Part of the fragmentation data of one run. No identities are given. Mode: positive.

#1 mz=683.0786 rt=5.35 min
622.0273 999
623.0305 189
540.0039 118
477.9742 41
558.0144 40
478.0221 38
569.0466 38
624.0415 37
170.9703 33
203.0983 31
302.1021 31
602.8742 30
373.1820 28
411.2208 28

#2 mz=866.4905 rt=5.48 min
866.4894 999
692.0068 174
110.0786 142
507.8865 124
98.9533 119
653.3135 115
354.2016 111
559.3932 111
706.6504 111
622.0251 109
637.3726 109
496.8744 105
133.0220 103
367.2408 103

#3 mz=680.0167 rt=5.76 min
622.0283 999
623.0275 140
540.0112 130
156.1515 69
477.9875 68
185.1082 65
129.1026 63
614.3423 60
607.8395 56
84.0869 53
159.0861 53
516.9328 52
290.1477 51
325.1087 51

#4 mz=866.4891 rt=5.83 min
866.4909 999
578.6484 167
143.1202 132
782.3066 114
203.1407 107
477.1815 107
120.0781 105
129.1012 105
248.1268 105
798.0793 105
642.2906 99
701.3581 97
286.0236 93
604.8868 91

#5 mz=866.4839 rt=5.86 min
866.4911 999
606.7662 516
161.0164 449
203.0529 449
706.1423 375
117.0702 362
185.0432 362
787.6937 362
864.1995 355
98.9770 349
416.0246 335
428.8111 322
490.1202 322
720.3842 315

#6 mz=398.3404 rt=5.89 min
398.3419 999
393.9705 149
115.9599 126
151.9856 123
388.9433 109
133.9666 106
332.9357 105
103.0131 92
245.9300 91
99.0482 87
267.9420 81
269.0005 78
149.9871 77
292.0049 77

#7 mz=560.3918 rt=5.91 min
560.3933 999
98.0967 76
335.9420 76
136.0785 67
406.0038 65
325.1840 57
556.2698 57
166.0841 56
129.1068 54
376.0643 54
232.9657 52
279.2049 51
316.9541 50
360.8746 49

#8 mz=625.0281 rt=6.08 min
622.0290 999
623.0316 403
540.0043 198
558.0163 66
477.9869 66
475.9927 53
541.0067 53
413.9738 47
455.9862 39
393.9702 35
478.9912 33
415.9724 31
331.9548 27
351.9614 25

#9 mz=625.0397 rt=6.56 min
622.0285 999
623.0312 426
540.0060 169
477.9895 65
558.0154 61
393.9667 51
541.0089 50
455.9848 45
413.9750 41
475.9942 36
415.9718 36
331.9532 31
269.9384 24
478.9925 24

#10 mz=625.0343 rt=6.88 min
622.0295 999
623.0312 370
540.0053 190
477.9872 81
558.0159 58
393.9684 48
541.0068 46
475.9946 41
455.9856 33
413.9783 31
415.9695 31
353.9550 23
394.9757 22
351.9589 21

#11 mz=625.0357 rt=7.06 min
622.0281 999
623.0312 375
540.0052 170
477.9883 55
558.0161 52
413.9771 52
455.9869 48
541.0078 45
393.9689 44
475.9927 37
331.9506 31
351.9590 28
415.9735 27
478.9886 27

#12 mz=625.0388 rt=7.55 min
622.0281 999
623.0301 366
540.0048 155
477.9889 70
558.0168 61
541.0083 52
475.9919 47
413.9745 47
393.9711 41
331.9523 32
351.9568 31
455.9880 31
415.9747 21

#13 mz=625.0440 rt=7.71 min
622.0280 999
623.0312 361
540.0045 166
477.9892 60
475.9921 53
393.9703 51
558.0156 51
413.9756 49
541.0080 40
455.9869 35
415.9732 29
331.9543 26
351.9607 23
269.9342 22

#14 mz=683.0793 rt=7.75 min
622.0306 999
623.0287 238
539.9942 116
120.0797 108
477.9842 99
624.0237 95
665.6746 80
533.8036 78
399.4398 74
131.0774 70
281.9725 69
110.0742 67
160.0062 65
231.0334 65

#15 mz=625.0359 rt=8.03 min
622.0288 999
623.0321 393
540.0054 162
477.9873 81
558.0156 68
541.0070 60
393.9688 53
475.9937 52
455.9858 49
331.9558 32
413.9767 32
478.9883 26
415.9728 22
291.9418 21

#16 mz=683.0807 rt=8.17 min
622.0284 999
540.0040 124
623.0278 104
131.0007 56
558.0097 53
542.0125 47
448.4952 44
244.0503 44
404.0151 43
431.0336 43
294.9497 39
169.1423 38
250.9003 37
391.9766 37

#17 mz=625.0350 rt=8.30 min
622.0286 999
623.0311 335
540.0048 150
477.9880 80
541.0089 58
558.0146 58
393.9713 56
475.9923 49
455.9865 39
415.9709 36
413.9736 35
331.9508 31
457.9809 21
559.0173 21

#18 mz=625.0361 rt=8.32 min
622.0284 999
623.0319 430
540.0052 168
477.9883 73
558.0145 71
541.0092 68
331.9534 46
455.9868 43
393.9683 42
413.9779 39
415.9713 30
475.9898 30
289.9407 23
478.9911 22

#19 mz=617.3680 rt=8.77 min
540.0048 999
558.0211 490
477.9896 409
455.9847 315
331.9573 280
413.9760 244
186.9658 223
206.9721 212
393.9667 207
162.0812 202
125.9914 199
291.9484 199
371.9715 181
248.9733 152

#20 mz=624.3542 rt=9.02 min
622.0281 999
540.0049 168
477.9875 60
558.0148 52
393.9695 37
413.9726 32
455.9865 32
415.9752 24
475.9906 23
351.9569 20

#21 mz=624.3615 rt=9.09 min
622.0281 999
540.0063 153
477.9881 63
558.0139 58
393.9687 50
475.9947 36
415.9713 34
455.9866 27
413.9763 25
269.9344 23
331.9530 22
541.0076 20

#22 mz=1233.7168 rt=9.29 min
636.5895 999
637.5937 416
1233.7211 289
162.0726 279
261.0364 219
162.1184 179
638.5916 157
91.0404 150
598.1345 145
163.0651 130
144.0709 127
186.0895 122
412.3706 115
1156.5732 112

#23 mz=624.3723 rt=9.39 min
622.0287 999
540.0052 173
477.9892 74
558.0170 63
393.9706 53
475.9916 46
455.9886 38
413.9734 38
541.0088 33
415.9731 29
331.9544 26
351.9605 23
289.9424 21

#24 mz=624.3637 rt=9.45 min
622.0281 999
540.0054 179
477.9891 57
558.0159 51
475.9898 47
393.9684 38
413.9751 31
541.0096 30
455.9875 30
331.9523 29

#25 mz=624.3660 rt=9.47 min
622.0287 999
540.0053 141
477.9873 65
558.0154 52
475.9898 38
393.9691 37
455.9875 32
415.9710 30
541.0072 28
331.9513 24
413.9762 22

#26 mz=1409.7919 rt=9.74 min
650.6092 999
651.6154 528
261.0352 384
598.1431 261
760.1917 189
1248.7391 184
162.0774 179
1247.7552 179
324.1299 172
652.6198 167
1248.7205 148
1409.7966 139
1249.3325 127
212.0123 120

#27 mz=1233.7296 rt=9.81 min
636.5936 999
637.5936 574
162.0746 276
1233.7213 221
261.0350 217
115.0397 176
163.0571 149
280.2701 117
298.2803 117
650.5715 117
281.2586 113
525.0065 104
112.0861 96
282.0428 94

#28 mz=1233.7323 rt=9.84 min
636.5895 999
637.5894 542
598.1334 356
261.0334 298
162.0750 242
664.6351 214
638.5944 209
163.0843 192
1233.7150 156
145.0510 154
298.2765 146
486.1592 134
599.1428 134
465.1145 119

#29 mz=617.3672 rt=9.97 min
540.0001 999
393.9762 369
455.9857 358
540.0742 315
558.0112 284
413.9740 272
291.9370 268
261.0388 237
415.9788 237
298.2695 225
331.9485 225
329.9576 222
171.9491 218
477.9947 218

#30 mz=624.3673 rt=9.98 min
622.0283 999
540.0045 138
477.9893 62
558.0152 53
393.9695 52
455.9862 46
475.9911 43
541.0088 36
331.9545 34
415.9705 29
413.9754 28
351.9582 25

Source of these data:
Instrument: maXis Impact
Run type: blank
Method: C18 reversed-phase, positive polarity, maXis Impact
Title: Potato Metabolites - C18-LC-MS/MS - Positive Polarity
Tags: Potato metabolites
